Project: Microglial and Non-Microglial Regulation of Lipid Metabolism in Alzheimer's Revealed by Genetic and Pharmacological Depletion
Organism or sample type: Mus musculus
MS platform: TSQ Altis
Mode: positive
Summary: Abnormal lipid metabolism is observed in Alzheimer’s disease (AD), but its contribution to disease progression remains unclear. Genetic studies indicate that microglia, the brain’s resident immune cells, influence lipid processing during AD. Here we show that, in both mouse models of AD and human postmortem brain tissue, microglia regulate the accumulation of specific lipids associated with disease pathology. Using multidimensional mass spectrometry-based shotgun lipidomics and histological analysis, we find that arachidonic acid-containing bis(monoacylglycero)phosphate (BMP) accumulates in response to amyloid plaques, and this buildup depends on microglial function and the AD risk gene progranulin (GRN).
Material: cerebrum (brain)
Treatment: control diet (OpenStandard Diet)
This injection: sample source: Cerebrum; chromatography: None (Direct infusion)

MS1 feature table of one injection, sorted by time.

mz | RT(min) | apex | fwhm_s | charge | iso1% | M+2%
677.0 | 6.40 | 2.0e5 | 7 | - | - | -
955.9 | 6.40 | 1.8e5 | 6 | - | - | -
963.9 | 6.40 | 1.7e5 | 6 | - | - | -
869.7 | 6.41 | 7.9e5 | 3 | - | - | -
750.8 | 6.41 | 3.5e5 | 8 | - | - | -
889.8 | 6.41 | 2.7e5 | 15 | 1 | 48 | -
920.6 | 6.41 | 2.3e5 | 20 | - | - | -
993.6 | 6.41 | 2.0e5 | 27 | - | - | -
928.2 | 6.41 | 2.0e5 | 7 | - | - | -
927.3 | 6.41 | 2.0e5 | 8 | - | - | -
829.0 | 6.41 | 2.0e5 | 6 | - | - | -
967.2 | 6.41 | 1.7e5 | 19 | - | - | -
674.9 | 6.43 | 3.7e5 | 17 | - | - | -
746.3 | 6.43 | 3.0e5 | 8 | - | - | -
884.8 | 6.43 | 3.0e5 | 16 | - | - | -
685.2 | 6.43 | 2.9e5 | 19 | - | - | -
943.7 | 6.43 | 2.6e5 | 21 | - | - | -
999.4 | 6.43 | 2.5e5 | 36 | - | - | -
921.2 | 6.43 | 2.3e5 | 30 | - | - | -
901.3 | 6.43 | 2.2e5 | 6 | - | - | -
876.2 | 6.43 | 1.9e5 | 7 | - | - | -
978.0 | 6.43 | 1.7e5 | 10 | - | - | -
677.9 | 6.43 | 1.7e5 | 6 | - | - | -
837.6 | 6.44 | 3.8e5 | 57 | - | - | -
897.4 | 6.44 | 2.7e5 | 16 | - | - | -
611.2 | 6.44 | 2.4e5 | 8 | - | - | -
702.7 | 6.44 | 2.3e5 | 14 | - | - | -
638.6 | 6.44 | 2.2e5 | 41 | - | - | -
666.6 | 6.44 | 2.1e5 | 7 | - | - | -
871.9 | 6.45 | 2.8e5 | 12 | 1 | 72 | -
954.0 | 6.45 | 2.5e5 | 8 | - | - | -
939.3 | 6.45 | 2.1e5 | 16 | - | - | -
894.8 | 6.47 | 2.8e5 | 29 | - | - | -
687.9 | 6.47 | 2.8e5 | 6 | - | - | -
613.1 | 6.47 | 2.7e5 | 10 | - | - | -
945.7 | 6.47 | 2.7e5 | 26 | - | - | -
993.9 | 6.47 | 2.3e5 | 14 | - | - | -
972.9 | 6.47 | 2.2e5 | 13 | - | - | -
908.6 | 6.47 | 2.1e5 | 28 | - | - | -
923.7 | 6.47 | 2.1e5 | 31 | - | - | -
980.8 | 6.47 | 1.8e5 | 19 | - | - | -
988.6 | 6.47 | 1.8e5 | 8 | - | - | -
778.8 | 6.48 | 4.3e5 | 8 | - | - | -
866.1 | 6.48 | 3.2e5 | 13 | - | - | -
902.1 | 6.48 | 2.2e5 | 17 | - | - | -
989.7 | 6.48 | 2.0e5 | 16 | - | - | -
956.3 | 6.48 | 2.0e5 | 16 | 1 | 86 | -
623.7 | 6.48 | 1.8e5 | 5 | - | - | -
885.7 | 6.49 | 4.0e5 | 34 | - | - | -
895.7 | 6.49 | 3.1e5 | 34 | - | - | -
911.8 | 6.49 | 2.6e5 | 22 | - | - | -
997.3 | 6.49 | 2.2e5 | 7 | - | - | -
984.4 | 6.49 | 2.0e5 | 18 | - | - | -
968.2 | 6.49 | 2.0e5 | 8 | - | - | -
910.1 | 6.49 | 1.7e5 | 14 | - | - | -
667.7 | 6.49 | 1.7e5 | 6 | - | - | -
664.6 | 6.51 | 5.1e5 | 6 | - | - | -
827.8 | 6.51 | 4.0e5 | 11 | - | - | -
721.1 | 6.51 | 2.5e5 | 10 | - | - | -
992.5 | 6.51 | 2.0e5 | 8 | - | - | -
935.1 | 6.51 | 1.8e5 | 12 | - | - | -
879.7 | 6.52 | 5.2e5 | 6 | - | - | -
650.9 | 6.52 | 3.4e5 | 6 | - | - | -
878.9 | 6.52 | 3.0e5 | 14 | - | - | -
892.2 | 6.52 | 1.9e5 | 7 | - | - | -
829.6 | 6.53 | 1.1e6 | 4 | - | - | -
851.2 | 6.53 | 2.7e5 | 13 | - | - | -
856.0 | 6.53 | 2.7e5 | 14 | - | - | -
971.6 | 6.53 | 2.4e5 | 30 | - | - | -
674.8 | 6.53 | 2.3e5 | 6 | - | - | -
642.8 | 6.53 | 2.2e5 | 8 | - | - | -
925.9 | 6.53 | 2.2e5 | 17 | - | - | -
711.9 | 6.53 | 2.0e5 | 7 | - | - | -
951.7 | 6.55 | 2.3e5 | 15 | - | - | -
959.5 | 6.55 | 2.1e5 | 14 | - | - | -
985.9 | 6.56 | 5.4e5 | 3 | - | - | -
880.7 | 6.56 | 2.4e5 | 39 | - | - | -
949.2 | 6.56 | 2.0e5 | 18 | - | - | -
677.9 | 6.56 | 1.7e5 | 6 | - | - | -
898.7 | 6.57 | 3.2e5 | 28 | - | - | -
643.7 | 6.57 | 3.1e5 | 14 | - | - | -
858.1 | 6.57 | 2.5e5 | 7 | - | - | -
954.7 | 6.57 | 2.2e5 | 25 | - | - | -
863.1 | 6.57 | 2.0e5 | 10 | - | - | -
975.3 | 6.57 | 2.0e5 | 22 | - | - | -
950.9 | 6.57 | 1.9e5 | 11 | - | - | -
649.9 | 6.57 | 1.7e5 | 6 | - | - | -
847.5 | 6.59 | 3.9e5 | 96 | - | - | -
826.7 | 6.59 | 3.8e5 | 83 | - | - | -
980.8 | 6.59 | 2.5e5 | 14 | - | - | -
619.7 | 6.59 | 1.7e5 | 5 | - | - | -
961.7 | 6.60 | 4.2e5 | 4 | - | - | -
912.2 | 6.60 | 2.1e5 | 14 | - | - | -
622.7 | 6.60 | 1.8e5 | 11 | - | - | -
607.7 | 6.60 | 1.7e5 | 16 | - | - | -
905.8 | 6.61 | 5.5e5 | 4 | - | - | -
710.6 | 6.61 | 4.4e5 | 23 | - | - | -
929.7 | 6.61 | 2.6e5 | 44 | - | - | -
862.0 | 6.61 | 2.5e5 | 6 | - | - | -
957.9 | 6.61 | 2.3e5 | 25 | - | - | -
